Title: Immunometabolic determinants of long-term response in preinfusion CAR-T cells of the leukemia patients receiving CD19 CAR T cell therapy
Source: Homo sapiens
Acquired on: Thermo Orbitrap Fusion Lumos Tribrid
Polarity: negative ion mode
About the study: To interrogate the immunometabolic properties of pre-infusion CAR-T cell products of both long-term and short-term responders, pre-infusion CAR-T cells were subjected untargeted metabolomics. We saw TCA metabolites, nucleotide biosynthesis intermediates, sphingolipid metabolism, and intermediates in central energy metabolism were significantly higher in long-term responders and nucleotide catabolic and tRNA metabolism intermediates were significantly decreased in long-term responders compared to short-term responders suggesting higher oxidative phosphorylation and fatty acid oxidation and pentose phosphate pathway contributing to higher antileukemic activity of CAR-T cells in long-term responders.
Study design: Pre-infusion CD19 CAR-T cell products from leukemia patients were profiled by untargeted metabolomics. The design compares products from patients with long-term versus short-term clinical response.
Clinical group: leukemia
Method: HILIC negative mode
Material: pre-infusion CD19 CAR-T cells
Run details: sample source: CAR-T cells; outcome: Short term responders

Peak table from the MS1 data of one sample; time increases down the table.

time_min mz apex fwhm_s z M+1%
7.22 173.0527 3.8e5 4 - -
7.25 401.0976 1.0e6 16 1 14
7.26 75.0087 7.0e5 5 - -
7.27 117.0193 9.8e5 6 - -
7.30 124.1219 5.8e5 4 - -
7.30 146.9659 4.4e5 8 - -
7.32 119.0350 5.7e5 6 - -
7.33 85.0043 6.7e5 11 - -
7.34 202.0570 5.2e5 7 - -
7.35 202.0611 5.3e5 10 - -
7.36 237.0912 7.5e7 6 1 9
7.36 497.1723 2.1e6 4 1 18
7.36 112.9856 1.6e6 97 - -
7.36 322.0690 1.4e6 14 1 8
7.36 124.1219 5.2e5 4 - -
7.37 287.9941 9.2e5 16 1 17
7.37 411.0568 5.1e5 5 1 17
7.38 117.0193 1.5e6 2 - -
7.38 85.0043 6.5e5 2 - -
7.40 134.0472 9.4e5 33 - -
7.42 85.0043 6.7e5 20 - -
7.42 248.9731 3.8e5 148 - -
7.44 146.9660 7.6e5 19 - -
7.44 124.1219 4.6e5 5 - -
7.56 124.1219 4.1e5 11 - -
7.66 254.9609 4.1e5 30 - -
7.68 202.0900 3.7e5 3 - -
7.73 202.0610 5.5e5 2 - -
7.74 124.1219 3.7e5 14 - -
7.80 193.0653 6.5e5 4 1 6
7.85 347.0750 9.8e5 9 1 12
7.86 117.0194 2.1e6 2 - -
7.86 75.0087 7.6e5 35 - -
7.86 89.0244 7.3e5 48 - -
7.86 119.0170 6.3e5 10 - -
7.90 202.0899 5.9e5 5 - -
7.91 245.0430 8.8e5 12 1 7
7.91 124.1220 3.7e5 3 - -
7.93 117.0194 3.5e6 2 1 4
7.93 133.0143 4.5e5 4 - -
7.93 73.0295 3.8e5 6 - -
7.93 103.0037 3.7e5 2 - -
7.94 89.0244 7.2e5 3 - -
7.94 85.0044 6.1e5 6 - -
7.94 202.0931 4.6e5 10 - -
7.95 341.1088 2.2e7 8 1 14
7.95 401.1299 4.0e6 8 1 16
7.95 117.0194 3.6e6 2 1 4
7.95 423.1123 1.3e6 8 1 15
7.95 75.0088 9.6e5 6 - -
7.95 683.2262 8.8e5 7 1 26
7.95 483.1332 7.4e5 8 1 18
7.96 202.0901 6.8e5 6 - -
7.97 377.0854 7.2e6 8 1 13
7.97 85.0044 6.8e5 6 - -
7.98 404.1044 3.7e6 8 1 12
7.98 119.0170 6.5e5 5 - -
7.99 202.0643 9.0e5 9 - -
7.99 202.0581 3.6e5 11 - -
7.99 124.1220 3.5e5 4 - -
8.01 75.0088 7.3e5 4 - -
8.03 172.0361 4.7e5 4 - -
8.07 85.0043 6.2e5 4 - -
8.11 256.9609 1.1e6 44 - -
8.11 196.9947 8.7e5 75 - -
8.11 119.0170 6.3e5 5 - -
8.12 371.1193 4.2e5 29 - -
8.12 234.9214 3.8e5 44 - -
8.17 85.0043 6.4e5 6 - -
8.20 119.0170 6.1e5 6 - -
8.21 242.0797 1.0e6 7 1 6
8.21 316.1165 6.9e5 8 1 11
8.22 145.0619 1.3e6 6 1 5
8.23 85.0043 6.1e5 5 - -
8.25 119.0170 5.9e5 3 - -
8.30 104.0354 6.2e5 6 1 4
8.30 119.0170 6.0e5 3 - -
8.31 232.9245 3.9e6 44 - -
8.31 310.9019 8.7e5 43 1 20
8.31 314.9278 4.8e5 31 - -
8.31 292.9457 4.0e5 44 - -
8.31 334.9383 3.7e5 31 1 21
8.31 292.8913 1.6e6 34 - -
8.31 233.9241 5.5e5 44 1 11
8.31 286.9118 4.7e5 31 - -
8.31 370.8686 4.5e5 32 1 25
8.31 210.9313 4.4e5 33 - -
8.32 85.0043 5.3e5 2 - -
8.35 131.0462 5.8e5 3 - -
8.35 85.0043 4.8e5 2 - -
8.38 215.0325 1.1e6 5 1 6
8.38 131.0462 6.4e5 4 1 5
8.39 179.0561 4.2e6 5 1 6
8.39 239.0771 2.8e6 5 1 9
8.39 85.0043 4.9e5 3 - -
8.41 214.0483 5.5e6 7 1 5
8.41 155.0018 1.0e6 76 - -
8.42 119.0170 6.0e5 9 - -
8.43 85.0043 5.4e5 2 - -
8.44 154.9474 9.1e5 45 - -
8.44 75.0087 9.0e5 31 - -
8.46 208.9342 1.1e6 44 - -
8.46 85.0043 5.5e5 4 - -
8.47 195.0511 1.7e6 13 1 7
8.48 172.9579 3.9e6 48 - -
8.48 173.9575 3.9e5 45 1 15
8.49 117.0194 2.0e6 10 1 4
8.52 133.0143 9.7e5 25 - -
8.54 428.0587 7.2e5 6 1 14
8.55 346.0556 1.5e7 5 1 11
8.56 202.0899 4.5e5 9 - -
8.58 134.0472 1.0e6 56 - -
8.58 89.0244 7.7e5 38 - -
8.58 119.0350 5.4e5 12 - -
8.60 75.0088 8.6e5 14 - -
8.60 101.0244 7.9e5 7 1 5
8.60 94.9806 3.7e5 53 - -
8.64 323.0284 1.0e7 5 1 10
8.64 155.0018 1.2e6 19 - -
8.64 345.0105 5.5e5 5 1 11
8.68 89.0244 7.5e5 10 - -
8.72 369.0216 6.0e5 3 1 9
8.72 232.9751 3.5e5 30 - -
8.73 146.0459 7.5e6 3 1 5
8.73 347.0397 5.1e6 3 1 10
8.73 128.0354 8.7e5 3 1 5
8.73 102.0561 6.2e5 2 1 4
8.74 234.9137 5.5e5 2 - -
8.74 252.9242 3.5e5 2 - -
8.75 78.9590 9.0e6 2 - -
8.75 445.0168 5.6e5 3 1 9
8.75 336.8872 4.4e5 3 - -
8.76 138.9707 4.3e5 3 - -
8.79 85.0044 4.2e5 10 - -
8.81 96.9697 4.1e7 9 1 0
8.81 78.9591 2.4e7 6 - -
8.81 306.0767 8.4e5 6 1 13
8.81 229.0119 8.0e5 9 1 5
8.81 390.9006 5.9e5 6 - -
8.81 202.0900 5.5e5 5 - -
8.82 194.9467 2.9e7 9 1 0
8.82 176.9360 1.7e7 9 1 0
8.82 292.9235 6.2e6 7 1 1
8.82 414.8462 5.3e6 6 1 4
8.82 334.8798 2.4e6 13 1 4
8.82 216.9283 2.1e6 18 - -
8.82 512.8232 1.8e6 7 1 5
8.82 412.8826 1.1e6 11 - -
8.82 198.9183 1.1e6 18 - -
8.82 202.0643 1.0e6 5 - -
8.82 278.9496 8.4e5 10 1 4
8.82 158.9255 7.0e5 9 - -
8.82 316.8691 5.3e5 6 - -
8.82 119.0351 4.3e5 8 - -
8.82 610.8007 4.1e5 5 - -
8.82 436.8282 4.0e5 10 1 6
8.83 314.9055 2.1e6 13 - -
8.87 89.0245 6.7e5 5 - -
8.87 112.9859 5.0e5 2 - -
8.88 75.0088 6.8e5 10 1 2
8.88 133.0144 3.6e5 6 - -
8.89 78.9591 1.4e7 4 - -
8.90 254.9132 2.6e6 18 - -
8.90 236.9027 1.1e6 18 - -
8.91 314.8802 6.0e5 13 - -
8.92 78.9591 9.6e6 2 - -
8.94 117.0194 2.2e6 2 1 4
8.94 322.0446 1.8e6 5 1 9
8.94 132.0303 7.3e5 6 1 4
8.94 420.0218 4.0e5 5 1 11
8.94 85.0044 3.6e5 3 - -
8.95 119.0351 4.4e5 5 - -
8.98 174.9470 2.1e6 13 - -
8.98 75.0088 7.2e5 8 - -
8.98 89.0245 6.5e5 5 - -
8.98 234.9137 5.6e5 9 - -
8.98 336.8873 4.9e5 11 - -
8.98 178.9728 4.6e5 15 - -
8.99 362.0507 4.4e6 4 1 10
9.00 78.9591 7.4e6 3 - -
9.02 259.0224 2.1e6 6 1 6
9.03 134.0473 1.0e6 17 - -
9.03 119.0350 5.8e5 4 - -
9.04 85.0044 4.0e5 7 - -
9.05 202.0896 1.8e6 2 - -
9.05 477.0633 1.3e6 8 1 15
9.05 479.0270 4.7e5 8 1 22
9.06 455.0812 6.0e6 7 1 12
9.06 202.0644 2.1e6 7 - -
9.06 202.0931 1.1e6 7 - -
9.06 202.0613 8.8e5 4 - -
9.06 202.0993 8.1e5 3 - -
9.06 202.0963 5.8e5 7 - -
9.06 202.0550 5.7e5 5 - -
9.06 617.1350 3.8e5 5 1 23
9.07 191.0199 2.2e7 46 1 7
9.07 195.0450 9.1e6 48 1 7
9.07 737.1991 7.3e5 5 1 26
9.07 202.4738 4.3e5 4 3 37
9.07 201.6856 3.5e5 5 - -
